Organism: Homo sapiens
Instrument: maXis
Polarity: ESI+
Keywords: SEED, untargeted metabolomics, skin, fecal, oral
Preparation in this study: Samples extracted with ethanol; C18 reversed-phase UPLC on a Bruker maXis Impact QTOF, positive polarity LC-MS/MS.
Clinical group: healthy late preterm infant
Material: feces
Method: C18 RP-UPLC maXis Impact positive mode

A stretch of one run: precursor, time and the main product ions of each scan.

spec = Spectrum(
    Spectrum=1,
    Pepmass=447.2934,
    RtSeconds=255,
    mz_values=[109.105, 114.098, 121.108, 123.050, 125.101, 133.108, 135.125, 143.113, 145.107, 160.109, 199.156, 211.143, 275.142, 299.156, 329.230, 335.199, 404.310, 415.304, 444.310, 445.250, 445.300, 447.293],
    intensity_values=[9, 10, 15, 11, 13, 12, 9, 9, 9, 15, 9, 12, 12, 13, 9, 8, 11, 14, 13, 14, 14, 100]
)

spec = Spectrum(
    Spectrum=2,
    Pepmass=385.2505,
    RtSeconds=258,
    mz_values=[81.076, 105.039, 107.090, 111.086, 121.069, 123.046, 128.113, 129.111, 149.143, 151.119, 159.126, 183.122, 198.163, 212.174, 226.155, 240.167, 242.185, 267.221, 268.168, 339.242, 383.263, 385.249],
    intensity_values=[5, 5, 6, 5, 6, 5, 100, 6, 4, 5, 5, 5, 4, 7, 10, 11, 6, 6, 4, 6, 6, 5]
)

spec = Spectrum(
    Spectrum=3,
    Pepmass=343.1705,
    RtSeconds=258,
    mz_values=[93.077, 97.068, 105.038, 105.073, 106.041, 109.105, 119.092, 121.073, 121.108, 123.086, 125.103, 127.116, 135.089, 139.080, 149.104, 153.099, 155.113, 163.082, 164.087, 193.168, 209.161, 298.253],
    intensity_values=[4, 4, 100, 5, 10, 4, 5, 5, 5, 5, 7, 7, 5, 4, 5, 5, 5, 83, 13, 4, 4, 5]
)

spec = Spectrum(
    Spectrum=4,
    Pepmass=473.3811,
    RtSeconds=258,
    mz_values=[128.113, 139.116, 145.141, 165.135, 171.153, 173.125, 187.152, 188.154, 211.146, 227.137, 269.236, 282.220, 293.225, 299.151, 311.236, 312.242, 341.257, 342.264, 470.309, 471.233, 471.311, 473.378],
    intensity_values=[28, 14, 12, 8, 8, 8, 100, 11, 8, 7, 21, 8, 33, 8, 18, 7, 29, 7, 8, 7, 8, 13]
)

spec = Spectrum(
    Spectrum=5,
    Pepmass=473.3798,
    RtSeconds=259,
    mz_values=[121.104, 128.113, 139.117, 145.140, 151.117, 155.114, 171.158, 173.127, 187.152, 188.156, 211.144, 269.236, 275.215, 282.217, 293.223, 294.228, 299.152, 311.237, 341.258, 359.272, 470.310, 473.378],
    intensity_values=[6, 26, 18, 16, 10, 26, 7, 8, 100, 18, 7, 16, 10, 10, 40, 8, 8, 32, 29, 8, 7, 17]
)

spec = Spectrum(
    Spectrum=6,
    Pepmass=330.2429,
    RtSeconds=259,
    mz_values=[95.091, 105.039, 119.092, 121.070, 121.107, 123.087, 125.065, 127.117, 131.092, 145.107, 149.066, 149.103, 150.071, 153.098, 155.114, 163.119, 181.131, 191.114, 209.127, 210.128, 277.196, 295.201],
    intensity_values=[1, 26, 1, 2, 3, 2, 8, 5, 2, 2, 100, 2, 6, 1, 2, 5, 3, 3, 23, 3, 3, 3]
)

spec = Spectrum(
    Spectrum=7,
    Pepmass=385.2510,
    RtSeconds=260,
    mz_values=[85.069, 86.100, 100.116, 114.098, 121.070, 128.113, 129.095, 129.118, 156.106, 160.106, 195.196, 212.174, 213.175, 222.161, 224.140, 224.173, 226.153, 240.171, 241.166, 241.202, 273.193, 339.247],
    intensity_values=[2, 3, 3, 2, 2, 100, 2, 6, 1, 2, 1, 15, 2, 4, 2, 1, 3, 10, 4, 6, 3, 1]
)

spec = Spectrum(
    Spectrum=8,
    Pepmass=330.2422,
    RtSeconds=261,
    mz_values=[105.038, 119.091, 121.070, 121.106, 125.065, 127.118, 135.123, 145.106, 149.066, 149.103, 150.069, 155.113, 163.120, 181.131, 183.145, 191.114, 197.125, 209.126, 210.130, 259.178, 277.192, 295.205],
    intensity_values=[26, 2, 2, 3, 15, 8, 2, 2, 100, 3, 8, 5, 5, 5, 2, 6, 2, 33, 5, 2, 4, 6]
)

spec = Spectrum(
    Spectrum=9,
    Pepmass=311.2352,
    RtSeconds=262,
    mz_values=[85.033, 95.090, 105.038, 105.075, 107.091, 117.074, 121.106, 123.084, 125.067, 127.117, 133.106, 137.103, 147.124, 149.066, 149.103, 156.084, 163.119, 165.135, 181.131, 191.114, 209.127, 294.257],
    intensity_values=[7, 13, 52, 7, 5, 6, 7, 7, 17, 10, 9, 5, 6, 100, 10, 6, 15, 6, 11, 5, 20, 9]
)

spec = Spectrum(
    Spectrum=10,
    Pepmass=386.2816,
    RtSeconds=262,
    mz_values=[86.100, 95.089, 97.069, 100.115, 110.100, 128.113, 129.116, 133.106, 135.124, 143.089, 167.115, 173.103, 173.138, 195.195, 212.176, 213.173, 231.182, 241.201, 242.205, 273.194, 286.203, 299.216],
    intensity_values=[11, 2, 1, 2, 1, 100, 6, 2, 1, 1, 1, 1, 1, 2, 2, 4, 2, 15, 2, 2, 1, 2]
)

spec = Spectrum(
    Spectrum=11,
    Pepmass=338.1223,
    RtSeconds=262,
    mz_values=[121.071, 125.103, 130.071, 131.071, 133.106, 135.085, 145.107, 147.124, 163.080, 167.078, 176.077, 192.111, 199.109, 209.130, 215.031, 274.226, 319.257, 320.238, 335.197, 336.202, 336.266, 338.125],
    intensity_values=[11, 9, 39, 8, 8, 9, 10, 12, 7, 35, 23, 7, 7, 7, 9, 12, 7, 8, 44, 100, 54, 39]
)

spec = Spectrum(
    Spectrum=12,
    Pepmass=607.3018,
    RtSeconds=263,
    mz_values=[85.034, 99.048, 103.043, 107.055, 127.045, 131.056, 145.055, 163.067, 169.058, 173.065, 187.069, 187.118, 189.134, 247.092, 291.168, 307.179, 337.118, 338.123, 349.192, 365.150, 373.193, 391.207],
    intensity_values=[10, 13, 56, 31, 84, 10, 100, 33, 13, 22, 12, 11, 12, 14, 15, 14, 31, 14, 23, 11, 12, 18]
)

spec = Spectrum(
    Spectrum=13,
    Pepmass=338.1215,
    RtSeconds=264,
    mz_values=[105.038, 109.069, 121.072, 124.080, 130.070, 131.090, 135.087, 137.065, 148.082, 152.079, 163.083, 167.078, 176.078, 178.129, 274.229, 291.123, 292.236, 320.238, 335.197, 336.201, 336.267, 338.122],
    intensity_values=[17, 10, 11, 9, 49, 9, 8, 10, 14, 9, 10, 39, 27, 10, 17, 14, 13, 15, 40, 70, 100, 29]
)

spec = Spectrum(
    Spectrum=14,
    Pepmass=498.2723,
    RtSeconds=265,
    mz_values=[126.028, 133.107, 147.123, 148.081, 159.125, 199.153, 243.125, 251.186, 261.123, 269.198, 354.294, 355.298, 356.300, 372.306, 373.307, 400.297, 401.307, 418.310, 452.265, 453.269, 454.264, 498.273],
    intensity_values=[4, 2, 2, 3, 3, 3, 3, 3, 3, 3, 100, 28, 4, 37, 9, 7, 3, 5, 57, 17, 5, 18]
)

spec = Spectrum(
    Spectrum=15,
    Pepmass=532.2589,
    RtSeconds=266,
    mz_values=[121.106, 125.098, 145.106, 157.106, 174.098, 251.190, 261.122, 337.266, 355.238, 388.279, 389.282, 390.293, 406.291, 407.293, 434.287, 452.297, 462.285, 486.252, 487.252, 488.259, 530.345, 532.262],
    intensity_values=[5, 5, 6, 4, 6, 4, 6, 4, 13, 100, 24, 4, 31, 14, 15, 13, 9, 38, 17, 6, 5, 22]
)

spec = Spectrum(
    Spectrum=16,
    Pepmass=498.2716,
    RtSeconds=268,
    mz_values=[109.106, 126.026, 133.106, 145.108, 157.106, 159.124, 173.142, 253.203, 261.120, 262.126, 354.292, 355.297, 372.303, 381.330, 452.265, 453.265, 454.269, 462.285, 479.303, 495.356, 496.348, 498.274],
    intensity_values=[8, 13, 7, 9, 8, 9, 8, 9, 100, 10, 68, 26, 14, 7, 40, 12, 7, 8, 16, 8, 10, 19]
)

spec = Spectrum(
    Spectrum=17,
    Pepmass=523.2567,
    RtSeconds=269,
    mz_values=[127.044, 133.107, 145.107, 149.138, 159.126, 161.138, 169.056, 170.065, 253.207, 411.239, 425.285, 426.289, 427.294, 443.212, 443.296, 444.301, 445.305, 446.314, 520.319, 520.358, 521.328, 523.257],
    intensity_values=[3, 1, 1, 1, 1, 2, 8, 2, 2, 1, 100, 33, 6, 1, 27, 9, 2, 1, 1, 2, 5, 41]
)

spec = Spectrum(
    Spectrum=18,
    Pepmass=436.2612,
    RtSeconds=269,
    mz_values=[71.091, 84.083, 114.071, 121.068, 125.103, 153.096, 172.078, 179.113, 277.193, 278.164, 305.182, 319.197, 321.180, 379.227, 418.244, 419.298, 433.239, 433.272, 433.346, 434.240, 434.305, 436.260],
    intensity_values=[5, 5, 100, 8, 5, 5, 6, 7, 8, 5, 8, 5, 12, 6, 6, 10, 13, 11, 5, 11, 45, 43]
)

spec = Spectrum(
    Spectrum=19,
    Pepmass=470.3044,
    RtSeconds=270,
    mz_values=[179.161, 183.102, 186.121, 212.136, 221.173, 236.184, 239.094, 251.185, 264.181, 264.252, 265.184, 292.249, 293.252, 308.212, 320.245, 321.250, 324.207, 336.202, 421.298, 422.301, 449.292, 450.297],
    intensity_values=[11, 13, 21, 11, 18, 14, 30, 15, 46, 16, 16, 100, 22, 12, 78, 23, 12, 11, 40, 19, 56, 22]
)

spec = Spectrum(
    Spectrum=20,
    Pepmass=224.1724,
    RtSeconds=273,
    mz_values=[91.058, 93.065, 94.072, 105.048, 107.078, 108.087, 117.075, 119.077, 120.085, 121.099, 122.101, 131.077, 132.085, 134.101, 135.106, 145.091, 146.103, 148.117, 206.161],
    intensity_values=[6, 5, 6, 4, 7, 5, 12, 10, 10, 3, 5, 4, 8, 100, 4, 7, 7, 4, 6]
)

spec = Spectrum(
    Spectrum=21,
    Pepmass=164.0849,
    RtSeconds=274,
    mz_values=[77.043, 84.961, 95.053, 97.053, 105.039, 106.043, 124.092],
    intensity_values=[23, 2, 31, 2, 100, 7, 2]
)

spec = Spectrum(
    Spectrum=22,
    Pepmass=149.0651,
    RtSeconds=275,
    mz_values=[77.043, 95.052, 105.038, 106.043, 149.065],
    intensity_values=[34, 29, 100, 13, 11]
)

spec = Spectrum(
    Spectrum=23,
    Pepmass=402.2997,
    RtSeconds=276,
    mz_values=[81.073, 85.032, 93.074, 95.089, 97.106, 107.090, 121.105, 125.101, 135.123, 137.138, 138.140, 144.108, 145.108, 155.149, 156.153, 163.154, 164.158, 181.165, 199.176, 241.188, 325.214, 402.299],
    intensity_values=[11, 4, 5, 14, 3, 7, 13, 3, 3, 22, 3, 13, 3, 42, 6, 23, 3, 8, 9, 6, 8, 100]
)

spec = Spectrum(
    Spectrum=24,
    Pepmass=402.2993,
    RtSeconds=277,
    mz_values=[71.089, 79.058, 81.073, 85.031, 93.074, 95.089, 97.104, 107.090, 121.104, 137.137, 138.141, 144.108, 155.149, 156.152, 163.154, 164.157, 181.165, 199.175, 223.179, 241.189, 325.211, 402.299],
    intensity_values=[3, 3, 12, 9, 5, 27, 4, 12, 18, 31, 3, 14, 44, 4, 30, 4, 14, 12, 3, 3, 9, 100]
)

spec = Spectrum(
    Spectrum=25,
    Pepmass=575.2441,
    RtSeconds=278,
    mz_values=[261.119, 262.122, 335.197, 337.116, 338.120, 339.120, 365.148],
    intensity_values=[61, 10, 2, 100, 21, 2, 1]
)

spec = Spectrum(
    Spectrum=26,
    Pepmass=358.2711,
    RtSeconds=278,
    mz_values=[67.057, 69.073, 81.074, 82.077, 83.088, 85.032, 95.089, 96.093, 105.038, 105.074, 135.121, 137.137, 138.140, 144.108, 145.053, 145.108, 155.148, 156.153, 163.081, 281.185, 299.195, 358.271],
    intensity_values=[4, 2, 34, 3, 3, 7, 71, 7, 11, 3, 3, 100, 14, 19, 6, 3, 54, 4, 14, 2, 8, 97]
)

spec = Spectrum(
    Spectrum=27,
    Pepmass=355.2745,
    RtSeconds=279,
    mz_values=[81.073, 83.090, 85.032, 95.089, 96.092, 107.089, 133.105, 135.121, 137.137, 138.141, 144.108, 145.054, 145.107, 147.122, 155.148, 159.122, 161.138, 194.123, 213.170, 299.198, 336.264, 355.278],
    intensity_values=[44, 5, 9, 79, 4, 4, 5, 4, 100, 6, 18, 6, 8, 7, 55, 9, 5, 6, 4, 8, 4, 6]
)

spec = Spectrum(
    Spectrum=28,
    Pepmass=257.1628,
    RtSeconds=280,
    mz_values=[79.057, 81.074, 85.032, 91.059, 93.074, 95.053, 95.089, 102.095, 103.043, 105.037, 105.074, 107.053, 107.090, 119.090, 129.081, 133.070, 133.106, 144.107, 147.086, 162.118, 163.081, 165.097],
    intensity_values=[9, 7, 100, 19, 13, 8, 12, 7, 14, 56, 43, 15, 10, 29, 7, 22, 10, 40, 11, 93, 24, 8]
)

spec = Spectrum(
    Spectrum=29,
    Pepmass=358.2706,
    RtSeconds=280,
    mz_values=[67.058, 69.074, 81.073, 82.077, 83.089, 85.032, 85.069, 95.089, 96.092, 97.105, 105.037, 137.137, 138.141, 144.107, 145.054, 145.109, 155.148, 156.152, 162.119, 163.080, 299.194, 358.271],
    intensity_values=[7, 2, 40, 3, 3, 9, 3, 96, 6, 2, 8, 100, 9, 17, 5, 2, 56, 4, 2, 10, 6, 77]
)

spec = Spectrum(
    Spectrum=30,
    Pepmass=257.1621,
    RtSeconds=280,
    mz_values=[79.056, 81.073, 85.032, 91.057, 93.073, 95.054, 95.090, 103.042, 105.038, 105.073, 106.041, 107.054, 119.090, 121.070, 123.084, 129.081, 133.069, 133.104, 144.107, 147.084, 162.118, 163.080],
    intensity_values=[8, 8, 100, 21, 12, 7, 10, 15, 55, 38, 7, 14, 21, 9, 7, 7, 10, 9, 46, 8, 83, 20]
)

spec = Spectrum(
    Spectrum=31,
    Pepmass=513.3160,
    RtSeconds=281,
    mz_values=[85.032, 109.105, 130.091, 133.105, 144.105, 147.122, 157.108, 163.079, 189.169, 253.204, 255.219, 287.126, 299.243, 333.218, 334.218, 351.180, 369.207, 387.218, 388.218, 395.307, 511.299, 513.316],
    intensity_values=[35, 13, 21, 27, 13, 8, 12, 9, 11, 24, 11, 9, 9, 22, 9, 15, 27, 67, 10, 15, 9, 100]
)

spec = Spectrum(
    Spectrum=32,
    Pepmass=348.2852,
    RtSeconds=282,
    mz_values=[81.073, 83.088, 93.074, 95.089, 97.105, 109.105, 121.104, 133.105, 147.121, 149.139, 151.116, 155.112, 159.123, 173.122, 195.144, 229.082, 233.086, 247.092, 269.115, 277.224, 287.125, 333.185],
    intensity_values=[37, 31, 27, 39, 33, 100, 36, 38, 32, 50, 35, 82, 29, 75, 40, 28, 24, 88, 30, 40, 68, 26]
)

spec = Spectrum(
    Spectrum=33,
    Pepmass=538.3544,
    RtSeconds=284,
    mz_values=[130.055, 148.065, 209.139, 211.154, 213.169, 227.149, 230.111, 255.179, 319.252, 320.253, 337.264, 338.266, 347.281, 365.300, 484.320, 485.325, 486.325, 502.327, 535.309, 535.344, 536.378, 538.360],
    intensity_values=[15, 58, 23, 13, 18, 22, 15, 13, 52, 17, 84, 25, 15, 14, 100, 38, 18, 13, 19, 23, 15, 15]
)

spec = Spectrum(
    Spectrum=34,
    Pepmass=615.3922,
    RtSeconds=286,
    mz_values=[129.094, 135.122, 141.022, 145.106, 147.123, 213.169, 215.184, 227.187, 239.186, 253.201, 255.215, 323.281, 349.300, 367.310, 368.314, 385.322, 386.326, 387.326, 403.334, 404.338, 561.366, 613.371],
    intensity_values=[9, 4, 4, 4, 4, 5, 4, 5, 4, 9, 5, 6, 10, 16, 6, 100, 34, 5, 19, 8, 4, 4]
)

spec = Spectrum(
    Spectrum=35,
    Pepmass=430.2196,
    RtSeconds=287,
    mz_values=[81.075, 89.063, 105.037, 105.074, 113.064, 115.041, 117.074, 121.069, 131.088, 133.106, 145.105, 149.064, 150.067, 159.070, 169.138, 173.137, 175.117, 193.090, 235.140, 247.121, 415.290, 427.295],
    intensity_values=[2, 6, 11, 3, 4, 3, 2, 3, 3, 3, 2, 100, 11, 5, 3, 2, 9, 5, 14, 4, 2, 2]
)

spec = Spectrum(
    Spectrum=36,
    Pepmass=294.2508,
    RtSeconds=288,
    mz_values=[91.057, 105.035, 105.071, 106.068, 107.089, 121.068, 131.091, 133.104, 142.081, 145.104, 157.110, 164.077, 175.140, 176.149, 207.167, 220.175, 233.160, 258.228, 276.205, 276.240, 277.244, 292.236],
    intensity_values=[4, 3, 5, 13, 5, 4, 4, 4, 3, 3, 4, 4, 11, 3, 4, 3, 3, 3, 13, 100, 16, 7]
)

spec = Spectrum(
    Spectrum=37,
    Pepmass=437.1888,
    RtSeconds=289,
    mz_values=[125.099, 133.105, 159.121, 161.136, 175.116, 213.170, 227.135, 228.137, 231.181, 235.140, 241.197, 245.144, 246.151, 365.293, 377.169, 378.173, 383.305, 401.316, 435.174, 435.248, 435.279, 437.185],
    intensity_values=[5, 6, 4, 4, 7, 6, 5, 8, 4, 20, 4, 5, 8, 7, 12, 4, 6, 4, 100, 12, 13, 8]
)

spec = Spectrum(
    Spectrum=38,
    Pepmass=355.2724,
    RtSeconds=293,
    mz_values=[119.088, 133.105, 143.089, 145.105, 157.105, 159.122, 161.136, 183.122, 185.138, 197.136, 199.153, 209.137, 225.170, 227.148, 235.153, 245.159, 253.166, 271.177, 297.192, 335.242, 353.253, 355.275],
    intensity_values=[31, 42, 72, 100, 52, 43, 50, 33, 50, 27, 38, 34, 37, 35, 60, 37, 45, 50, 49, 32, 36, 45]
)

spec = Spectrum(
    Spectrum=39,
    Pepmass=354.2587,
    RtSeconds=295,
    mz_values=[143.089, 145.104, 157.105, 169.105, 170.112, 171.121, 183.121, 185.136, 196.130, 197.136, 199.154, 209.137, 225.169, 227.149, 235.153, 245.159, 253.164, 271.175, 285.191, 297.192, 317.233, 335.243],
    intensity_values=[100, 95, 69, 49, 30, 41, 56, 59, 33, 24, 36, 63, 75, 59, 84, 88, 61, 61, 31, 65, 41, 35]
)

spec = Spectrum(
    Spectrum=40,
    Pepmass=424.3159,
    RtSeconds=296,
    mz_values=[145.106, 157.105, 180.994, 197.138, 227.146, 235.154, 245.160, 253.163, 271.175, 285.193, 297.194, 311.205, 317.234, 335.247, 336.248, 353.258, 354.261, 355.264, 371.267, 372.269, 389.277, 422.268],
    intensity_values=[11, 10, 9, 8, 9, 7, 22, 14, 25, 9, 15, 11, 18, 43, 9, 100, 25, 8, 39, 9, 10, 8]
)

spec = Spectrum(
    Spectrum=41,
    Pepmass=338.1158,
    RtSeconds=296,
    mz_values=[105.036, 105.073, 121.067, 130.068, 143.087, 151.081, 157.104, 169.098, 171.121, 173.137, 176.073, 181.106, 194.113, 197.013, 197.139, 200.157, 209.138, 210.140, 227.151, 336.252, 338.115],
    intensity_values=[25, 32, 24, 24, 26, 35, 37, 22, 35, 23, 59, 31, 30, 23, 33, 25, 73, 48, 34, 26, 100]
)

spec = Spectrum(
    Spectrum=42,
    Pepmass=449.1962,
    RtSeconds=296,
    mz_values=[104.052, 106.067, 120.084, 124.089, 125.097, 134.063, 146.063, 150.059, 162.132, 186.038, 204.049, 216.143, 217.149, 218.158, 225.118, 227.133, 278.145, 279.149, 289.081, 326.112, 335.089, 449.195],
    intensity_values=[13, 8, 8, 44, 7, 33, 9, 48, 11, 15, 86, 34, 16, 22, 17, 10, 71, 12, 9, 10, 7, 100]
)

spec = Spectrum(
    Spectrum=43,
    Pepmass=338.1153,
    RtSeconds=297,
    mz_values=[95.090, 105.037, 105.071, 107.086, 121.067, 135.085, 135.121, 150.131, 171.120, 176.074, 178.125, 179.125, 209.138, 226.166, 228.152, 240.182, 318.220, 336.199, 338.115],
    intensity_values=[40, 36, 27, 51, 39, 48, 27, 24, 26, 40, 38, 26, 44, 55, 25, 26, 41, 60, 100]
)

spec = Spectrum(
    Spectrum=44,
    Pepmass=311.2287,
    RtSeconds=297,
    mz_values=[79.054, 81.073, 91.057, 93.073, 95.088, 99.084, 105.036, 105.072, 107.087, 109.104, 121.106, 123.084, 125.063, 131.087, 133.108, 135.083, 139.117, 149.063, 151.115, 278.253, 293.212, 296.266],
    intensity_values=[5, 9, 6, 10, 6, 5, 49, 8, 7, 10, 5, 7, 6, 6, 7, 5, 5, 100, 7, 7, 5, 14]
)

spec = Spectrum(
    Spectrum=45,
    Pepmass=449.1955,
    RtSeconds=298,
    mz_values=[99.083, 104.052, 106.068, 120.085, 124.090, 134.063, 136.064, 146.064, 150.058, 162.131, 186.037, 204.048, 216.143, 217.150, 218.158, 225.117, 264.165, 278.145, 279.146, 289.084, 326.113, 449.196],
    intensity_values=[11, 22, 10, 11, 58, 42, 9, 9, 57, 11, 20, 100, 47, 14, 28, 23, 10, 82, 14, 11, 13, 88]
)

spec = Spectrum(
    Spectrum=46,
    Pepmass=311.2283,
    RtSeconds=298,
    mz_values=[81.072, 93.072, 95.088, 97.067, 105.036, 105.072, 107.088, 119.090, 123.084, 125.099, 131.090, 133.105, 135.083, 145.103, 147.122, 149.063, 151.115, 155.109, 159.127, 275.207, 293.215, 296.265],
    intensity_values=[5, 5, 6, 5, 43, 7, 6, 9, 5, 6, 5, 8, 6, 10, 6, 100, 6, 6, 5, 5, 5, 5]
)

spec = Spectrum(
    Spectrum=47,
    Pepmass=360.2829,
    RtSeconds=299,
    mz_values=[81.072, 85.031, 95.052, 105.036, 121.069, 133.104, 135.084, 139.114, 144.105, 145.103, 147.114, 149.068, 158.061, 159.122, 162.113, 163.079, 163.152, 164.082, 197.158, 283.197, 358.258, 360.282],
    intensity_values=[3, 53, 3, 63, 3, 6, 4, 4, 14, 4, 3, 5, 4, 5, 4, 100, 5, 7, 4, 8, 4, 38]
)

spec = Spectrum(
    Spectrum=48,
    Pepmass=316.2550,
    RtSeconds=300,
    mz_values=[85.031, 86.035, 95.088, 105.036, 106.039, 129.081, 144.105, 149.063, 150.067, 155.146, 173.157, 257.180, 316.255],
    intensity_values=[100, 5, 2, 34, 3, 2, 16, 86, 9, 7, 1, 14, 27]
)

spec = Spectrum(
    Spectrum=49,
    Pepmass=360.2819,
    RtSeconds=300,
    mz_values=[85.031, 93.072, 105.036, 105.076, 129.070, 135.044, 139.114, 144.106, 145.054, 149.061, 153.094, 163.079, 163.116, 164.083, 179.075, 180.074, 181.165, 202.146, 283.196, 299.189, 301.212, 360.283],
    intensity_values=[61, 9, 80, 5, 6, 6, 5, 11, 9, 12, 7, 100, 5, 7, 11, 7, 5, 8, 5, 5, 5, 50]
)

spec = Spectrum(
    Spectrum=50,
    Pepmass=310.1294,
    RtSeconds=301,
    mz_values=[71.016, 86.993, 93.071, 100.024, 116.019, 117.024, 118.034, 149.065, 163.113, 166.960, 167.961, 168.957, 184.970],
    intensity_values=[10, 3, 1, 11, 29, 2, 19, 1, 1, 100, 3, 3, 7]
)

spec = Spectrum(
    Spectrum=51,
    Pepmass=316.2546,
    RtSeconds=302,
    mz_values=[81.071, 85.031, 85.103, 86.034, 95.052, 95.088, 105.036, 106.039, 140.110, 144.105, 149.062, 150.066, 151.067, 155.147, 158.120, 159.119, 257.180, 316.253],
    intensity_values=[1, 25, 1, 1, 1, 1, 36, 3, 4, 3, 100, 11, 1, 1, 3, 1, 3, 6]
)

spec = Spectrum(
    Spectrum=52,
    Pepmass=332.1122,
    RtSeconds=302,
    mz_values=[79.057, 105.036, 106.040, 107.088, 109.107, 139.115, 140.016, 141.020, 149.062, 150.066, 151.071, 177.032, 195.043, 332.112],
    intensity_values=[1, 23, 2, 1, 1, 1, 12, 1, 100, 8, 1, 7, 2, 2]
)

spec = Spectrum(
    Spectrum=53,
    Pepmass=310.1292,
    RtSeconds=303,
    mz_values=[71.015, 86.993, 95.087, 100.024, 105.036, 109.104, 116.019, 117.022, 118.034, 119.038, 121.064, 131.087, 133.105, 135.084, 145.103, 149.061, 149.099, 166.959, 167.960, 168.956, 173.133, 184.969],
    intensity_values=[13, 2, 1, 15, 2, 2, 35, 3, 24, 2, 1, 2, 2, 2, 1, 2, 2, 100, 2, 4, 1, 9]
)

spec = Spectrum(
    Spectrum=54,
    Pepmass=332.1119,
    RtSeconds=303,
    mz_values=[105.035, 106.039, 109.101, 140.016, 149.062, 150.066, 151.067, 177.030],
    intensity_values=[25, 2, 1, 4, 100, 11, 1, 3]
)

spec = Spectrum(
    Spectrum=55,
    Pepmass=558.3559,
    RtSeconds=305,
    mz_values=[126.026, 145.104, 159.119, 172.945, 190.958, 213.167, 213.972, 227.182, 239.187, 241.199, 250.117, 253.199, 255.215, 379.306, 380.310, 471.181, 472.184, 504.323, 505.328, 506.324, 522.333, 555.385],
    intensity_values=[10, 14, 11, 5, 5, 7, 7, 8, 4, 9, 7, 8, 9, 29, 8, 27, 6, 100, 38, 8, 6, 5]
)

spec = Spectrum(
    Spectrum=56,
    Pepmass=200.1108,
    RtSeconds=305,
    mz_values=[79.056, 80.052, 81.036, 81.059, 106.067, 107.075, 108.046, 109.054, 110.058, 155.092, 165.072, 167.075, 168.059, 181.089, 182.096, 184.079, 185.087, 186.089, 200.110],
    intensity_values=[1, 3, 2, 2, 14, 17, 21, 100, 5, 2, 2, 2, 1, 1, 1, 1, 10, 1, 38]
)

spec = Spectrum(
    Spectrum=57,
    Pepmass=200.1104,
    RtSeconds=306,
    mz_values=[80.051, 81.036, 81.059, 91.057, 106.067, 107.075, 108.046, 108.079, 109.054, 110.057, 155.089, 165.071, 167.076, 182.097, 183.082, 184.080, 185.087, 200.110],
    intensity_values=[3, 3, 1, 1, 14, 16, 16, 1, 100, 5, 2, 1, 2, 2, 1, 2, 9, 29]
)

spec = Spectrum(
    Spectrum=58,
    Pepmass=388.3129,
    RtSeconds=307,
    mz_values=[81.072, 85.031, 86.034, 95.088, 105.072, 107.088, 109.103, 111.082, 121.102, 135.119, 139.114, 144.104, 145.106, 149.134, 159.119, 191.183, 209.194, 311.226, 312.230, 353.255, 355.268, 388.312],
    intensity_values=[2, 94, 4, 3, 2, 3, 5, 2, 6, 6, 3, 14, 2, 4, 2, 11, 10, 29, 4, 3, 2, 100]
)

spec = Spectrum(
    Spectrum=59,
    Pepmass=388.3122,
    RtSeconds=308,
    mz_values=[83.087, 85.030, 86.033, 95.087, 97.103, 105.072, 107.088, 109.103, 111.083, 121.103, 135.119, 144.104, 145.105, 147.119, 149.134, 159.120, 191.182, 197.135, 209.193, 311.227, 312.231, 388.312],
    intensity_values=[3, 100, 4, 4, 3, 4, 3, 4, 3, 6, 9, 18, 3, 3, 3, 3, 7, 3, 9, 26, 4, 92]
)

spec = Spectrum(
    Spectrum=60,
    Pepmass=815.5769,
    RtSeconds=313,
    mz_values=[245.156, 319.247, 337.257, 355.268, 356.271, 357.274, 371.263, 373.279, 374.282, 375.285, 391.289],
    intensity_values=[2, 1, 4, 100, 23, 2, 2, 67, 15, 1, 2]
)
